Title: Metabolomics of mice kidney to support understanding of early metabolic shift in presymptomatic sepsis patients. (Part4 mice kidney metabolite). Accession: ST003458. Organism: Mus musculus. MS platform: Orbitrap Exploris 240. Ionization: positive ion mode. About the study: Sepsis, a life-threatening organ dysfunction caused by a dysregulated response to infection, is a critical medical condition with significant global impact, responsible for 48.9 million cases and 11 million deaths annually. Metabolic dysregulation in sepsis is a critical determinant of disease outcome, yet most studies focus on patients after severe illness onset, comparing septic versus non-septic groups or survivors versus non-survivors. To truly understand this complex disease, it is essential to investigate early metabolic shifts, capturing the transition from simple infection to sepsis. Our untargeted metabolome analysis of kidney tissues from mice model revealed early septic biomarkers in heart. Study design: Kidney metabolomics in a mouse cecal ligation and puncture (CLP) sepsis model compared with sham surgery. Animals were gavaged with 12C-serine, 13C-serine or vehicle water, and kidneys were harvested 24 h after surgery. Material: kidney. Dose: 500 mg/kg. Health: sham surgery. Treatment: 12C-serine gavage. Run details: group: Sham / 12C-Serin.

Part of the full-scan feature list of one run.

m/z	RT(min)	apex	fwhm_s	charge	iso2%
901.837	7.01	1.2e6	3	-	-
366.237	7.01	1.2e6	3	-	-
763.096	7.01	1.1e6	3	-	-
823.795	7.01	9.8e5	3	3	-
827.269	7.01	9.2e5	3	-	-
709.017	7.01	9.1e5	3	-	-
760.425	7.01	8.8e5	3	-	-
708.733	7.01	8.4e5	3	-	-
709.090	7.01	7.4e5	3	-	-
709.160	7.01	6.2e5	5	-	-
725.390	7.01	4.4e5	3	-	-
902.385	7.01	4.3e5	3	-	-
174.112	7.01	4.2e5	3	-	-
767.550	7.01	4.0e5	3	-	-
213.160	7.01	4.0e5	3	-	-
302.207	7.01	3.5e5	4	-	-
763.019	7.01	3.5e5	4	-	-
767.397	7.01	3.2e5	5	-	-
765.327	7.01	2.3e5	3	-	-
104.963	7.01	1.7e5	9	-	-
187.126	7.01	1.6e5	5	-	-
318.181	7.02	1.5e6	3	-	-
760.823	7.02	1.5e6	3	-	-
627.350	7.02	1.4e6	4	-	-
760.622	7.02	1.4e6	3	-	-
761.024	7.02	1.2e6	3	-	-
783.435	7.02	1.1e6	4	2	-
627.551	7.02	8.3e5	3	-	-
113.060	7.02	7.8e5	4	-	-
625.606	7.02	7.7e5	3	-	-
227.212	7.02	7.3e5	3	-	-
761.226	7.02	7.2e5	4	-	-
765.016	7.02	5.5e5	3	-	-
627.751	7.02	5.5e5	3	-	-
317.125	7.02	4.4e5	4	-	-
728.083	7.02	4.4e5	3	-	-
753.655	7.02	4.4e5	3	-	-
789.424	7.02	3.6e5	7	-	-
855.572	7.02	3.4e5	5	-	-
417.271	7.02	3.3e5	3	-	-
828.849	7.02	3.0e5	3	-	-
765.403	7.02	2.7e5	5	-	-
797.166	7.02	2.1e5	4	-	-
627.150	7.03	1.7e6	4	-	-
625.896	7.03	1.3e6	3	2	-
585.373	7.03	8.8e5	3	-	-
626.949	7.03	8.7e5	4	-	-
522.793	7.03	4.5e5	3	-	-
762.407	7.03	4.4e5	5	-	-
801.410	7.03	3.7e5	3	-	-
747.422	7.03	3.6e5	6	-	-
522.960	7.03	3.3e5	3	-	-
598.364	7.03	2.8e5	3	-	-
843.454	7.03	2.0e5	4	-	-
787.189	7.05	1.5e6	3	2	-
787.440	7.05	1.4e6	4	-	-
662.823	7.05	1.4e6	3	-	-
629.953	7.05	1.2e6	4	-	-
376.225	7.05	1.2e6	6	1	-
630.153	7.05	1.1e6	3	-	-
299.140	7.05	8.9e5	3	-	-
786.939	7.05	8.5e5	3	1	-
445.288	7.05	8.3e5	3	-	-
630.354	7.05	7.1e5	3	-	-
778.432	7.05	7.0e5	3	3	-
636.091	7.05	5.6e5	3	-	-
364.223	7.05	5.2e5	3	-	-
808.730	7.05	5.1e5	3	-	-
525.128	7.05	4.5e5	3	-	-
398.208	7.05	3.7e5	3	-	-
183.102	7.05	2.5e5	8	-	-
441.308	7.05	2.4e5	3	-	-
665.695	7.06	8.7e5	3	3	-
203.121	7.06	8.1e5	3	-	-
629.752	7.06	7.1e5	3	-	-
111.117	7.06	5.6e5	3	-	-
967.518	7.06	5.4e5	3	-	-
967.768	7.06	5.1e5	3	-	-
774.416	7.06	4.6e5	5	-	-
69.070	7.06	3.5e5	3	-	-
213.110	7.06	3.4e5	3	-	-
630.554	7.06	2.9e5	3	-	-
808.228	7.06	2.4e5	3	-	-
185.117	7.06	2.2e5	4	-	-
741.412	7.07	1.7e6	3	-	-
741.662	7.07	1.5e6	3	-	-
593.531	7.07	9.5e5	3	-	-
741.914	7.07	7.0e5	3	-	-
617.328	7.07	5.9e5	3	-	-
378.239	7.07	3.1e5	3	-	-
885.605	7.07	2.7e5	3	-	-
158.118	7.07	2.5e5	3	-	-
141.091	7.07	2.1e5	3	-	-
229.143	7.07	1.9e5	3	-	-
819.856	7.08	1.8e6	3	-	-
820.056	7.08	1.5e6	3	-	-
683.549	7.08	1.2e6	3	-	-
682.881	7.08	1.2e6	3	1	-
697.414	7.08	5.3e5	3	-	-
325.222	7.08	4.1e5	4	-	-
689.374	7.09	1.7e6	3	3	-
864.878	7.09	1.3e6	3	-	-
506.830	7.09	1.3e6	3	-	-
865.880	7.09	1.2e6	3	-	-
819.255	7.09	1.0e6	3	1	-
856.451	7.09	7.5e5	3	-	-
723.400	7.09	6.6e5	5	2	-
618.201	7.09	6.0e5	3	-	-
705.059	7.09	5.8e5	5	-	-
690.378	7.09	4.7e5	3	-	-
707.388	7.09	4.3e5	3	-	-
730.388	7.09	4.3e5	3	-	-
712.721	7.09	4.2e5	3	-	-
880.222	7.09	4.0e5	2	-	-
743.842	7.09	3.7e5	3	-	-
729.504	7.09	3.4e5	4	-	-
868.078	7.09	2.9e5	4	-	-
846.167	7.10	1.8e6	3	-	-
769.426	7.10	1.3e6	5	-	-
827.431	7.10	1.3e6	3	2	-
449.276	7.10	1.3e6	3	-	-
768.970	7.10	1.2e6	3	-	-
804.351	7.10	1.2e6	3	3	-
86.096	7.10	1.0e6	5	-	-
845.766	7.10	1.0e6	4	2	-
769.608	7.10	9.0e5	3	-	-
820.686	7.10	8.8e5	2	-	-
939.849	7.10	8.8e5	3	-	-
769.519	7.10	8.1e5	6	1	-
940.073	7.10	7.9e5	3	-	-
768.879	7.10	7.1e5	3	-	-
846.469	7.10	7.0e5	3	-	-
939.627	7.10	6.2e5	3	3	-
551.295	7.10	6.1e5	3	-	-
782.107	7.10	5.7e5	3	3	-
845.662	7.10	5.5e5	3	-	-
805.416	7.10	5.2e5	4	-	-
793.807	7.10	4.8e5	3	-	-
769.701	7.10	4.8e5	4	-	-
940.184	7.10	4.7e5	3	-	-
704.971	7.10	4.1e5	5	3	-
789.854	7.10	3.9e5	3	-	-
769.792	7.10	3.7e5	9	-	-
706.391	7.10	3.2e5	3	-	-
839.435	7.10	3.2e5	5	-	-
227.175	7.10	2.6e5	4	-	-
771.446	7.11	1.5e6	3	2	-
824.712	7.11	1.3e6	3	-	-
620.344	7.11	9.8e5	3	-	-
705.222	7.11	9.4e5	3	-	-
905.013	7.11	9.0e5	3	-	-
834.434	7.11	8.7e5	3	3	-
820.465	7.11	8.7e5	3	-	-
670.381	7.11	8.1e5	4	-	-
724.110	7.11	7.9e5	4	-	-
705.143	7.11	7.6e5	3	-	-
656.373	7.11	7.0e5	3	-	-
684.382	7.11	6.7e5	3	-	-
726.935	7.11	5.4e5	3	-	-
660.372	7.11	4.4e5	3	-	-
828.477	7.11	3.6e5	4	-	-
577.331	7.11	3.0e5	3	-	-
163.977	7.11	2.3e5	105	-	-
834.944	7.12	9.7e5	3	2	-
835.194	7.12	9.0e5	3	-	-
970.771	7.12	8.0e5	3	-	-
777.020	7.12	7.7e5	3	-	-
781.041	7.12	6.4e5	5	-	-
656.173	7.12	6.0e5	3	-	-
694.153	7.12	4.6e5	3	-	-
167.107	7.12	2.6e5	13	-	-
199.181	7.12	2.2e5	12	-	-
639.496	7.13	1.7e6	3	-	-
796.109	7.13	1.3e6	4	3	-
639.640	7.13	1.3e6	3	-	-
146.117	7.13	1.3e6	5	-	-
698.908	7.13	1.2e6	3	2	-
770.430	7.13	1.1e6	4	-	-
754.564	7.13	1.0e6	3	-	-
971.020	7.13	8.2e5	3	-	-
639.784	7.13	7.6e5	3	-	-
776.819	7.13	7.3e5	3	-	-
899.287	7.13	7.1e5	3	-	-
899.088	7.13	6.8e5	3	-	-
754.395	7.13	5.6e5	3	3	-
905.270	7.13	5.2e5	3	-	-
564.615	7.13	5.0e5	3	-	-
297.158	7.13	3.4e5	3	-	-
821.208	7.15	1.7e6	3	1	-
639.210	7.15	1.6e6	3	-	-
806.954	7.15	1.5e6	3	2	-
749.408	7.15	1.2e6	3	-	-
724.403	7.15	8.8e5	3	2	-
749.240	7.15	7.8e5	3	3	-
691.389	7.15	4.4e5	3	-	-
335.134	7.15	4.3e5	3	-	-
752.072	7.15	3.0e5	3	-	-
863.811	7.16	1.3e6	3	-	-
740.412	7.16	1.3e6	3	-	-
863.645	7.16	1.2e6	3	3	-
